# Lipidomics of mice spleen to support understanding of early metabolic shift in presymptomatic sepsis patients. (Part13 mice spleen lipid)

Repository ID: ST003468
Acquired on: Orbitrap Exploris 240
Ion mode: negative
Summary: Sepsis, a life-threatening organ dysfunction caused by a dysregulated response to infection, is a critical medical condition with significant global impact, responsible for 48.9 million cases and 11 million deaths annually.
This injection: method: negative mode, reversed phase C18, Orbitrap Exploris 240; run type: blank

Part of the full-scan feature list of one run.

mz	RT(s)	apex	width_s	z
368.907	1253	4.5e4	12	-
659.825	1253	3.9e4	4	-
247.890	1253	2.9e4	9	-
298.156	1253	2.5e4	9	-
552.822	1253	2.5e4	7	-
1002.770	1253	2.2e4	4	-
508.876	1253	2.1e4	7	-
599.870	1254	5.2e4	11	-
520.872	1254	3.3e4	118	-
622.877	1254	3.1e4	7	-
427.862	1254	3.0e4	6	-
273.918	1254	3.0e4	7	-
410.956	1254	2.8e4	7	-
800.804	1254	2.2e4	5	-
616.224	1254	4.1e4	16	-
340.899	1254	3.2e4	9	-
436.895	1255	3.5e4	35	-
384.897	1256	4.6e4	10	-
452.884	1256	4.3e4	7	-
660.841	1256	3.6e4	7	-
655.814	1256	3.6e4	7	-
830.759	1256	3.1e4	6	-
591.838	1256	3.0e4	13	-
425.865	1257	5.1e4	9	-
383.189	1257	4.4e4	5	-
560.808	1257	3.9e4	18	-
586.811	1257	3.1e4	7	-
762.772	1257	3.0e4	4	-
723.804	1257	2.7e4	5	-
341.109	1257	2.6e4	12	-
444.940	1258	4.4e4	12	-
497.847	1258	3.8e4	7	-
583.118	1258	2.9e4	4	-
867.807	1258	4.6e4	7	-
694.786	1259	4.4e4	10	-
701.809	1259	4.1e4	5	-
243.955	1260	5.0e4	9	-
633.821	1260	4.8e4	5	-
856.766	1260	4.7e4	11	-
236.930	1260	4.0e4	5	-
698.860	1262	5.6e4	7	-
694.848	1262	5.1e4	5	-
815.792	1262	4.9e4	9	-
404.882	1262	3.8e4	6	-
484.870	1262	5.6e4	7	-
841.795	1262	5.2e4	11	-
682.881	1262	4.7e4	5	-
642.836	1262	3.8e4	10	-
758.830	1263	5.6e4	15	-
894.804	1263	4.5e4	7	-
962.795	1264	4.7e4	9	-
569.846	1264	4.2e4	7	-
1012.733	1264	5.3e4	8	-
1058.728	1264	5.3e4	5	-
532.866	1264	5.2e4	7	-
804.820	1264	4.8e4	7	-
228.970	1264	3.4e4	4	-
303.913	1264	2.8e4	11	-
990.742	1265	5.2e4	6	-
682.818	1265	4.5e4	5	-
686.833	1265	4.2e4	7	-
710.824	1266	5.5e4	12	-
566.840	1266	5.5e4	15	-
397.889	1266	5.0e4	5	-
445.845	1266	2.1e4	6	-
786.778	1266	5.5e4	8	-
702.814	1266	5.1e4	9	-
796.800	1266	5.0e4	9	-
754.819	1266	3.8e4	5	-
243.956	1266	3.3e4	18	-
260.873	1266	2.8e4	7	-
938.731	1267	3.8e4	8	-
562.885	1267	3.4e4	6	-
854.768	1268	4.5e4	6	-
436.883	1268	3.2e4	5	-
222.878	1268	4.6e4	12	-
604.811	1268	4.3e4	7	-
200.940	1268	4.1e4	5	-
328.904	1268	3.0e4	7	-
203.941	1269	5.4e4	13	-
634.826	1269	4.5e4	13	-
222.028	1269	4.0e4	9	-
624.804	1269	2.4e4	5	-
696.797	1270	3.8e4	14	-
708.768	1270	3.8e4	4	-
790.783	1270	3.4e4	9	-
219.879	1270	3.1e4	14	-
563.833	1270	2.9e4	9	-
270.891	1270	2.4e4	4	-
774.809	1270	5.4e4	15	-
216.879	1270	2.1e4	7	-
848.749	1272	5.0e4	9	-
254.924	1272	4.6e4	5	-
826.754	1272	3.7e4	4	-
541.839	1272	3.7e4	22	-
468.837	1272	3.3e4	6	-
236.930	1272	3.3e4	8	-
498.850	1272	4.4e4	12	-
802.753	1272	2.5e4	7	-
429.877	1273	4.3e4	20	-
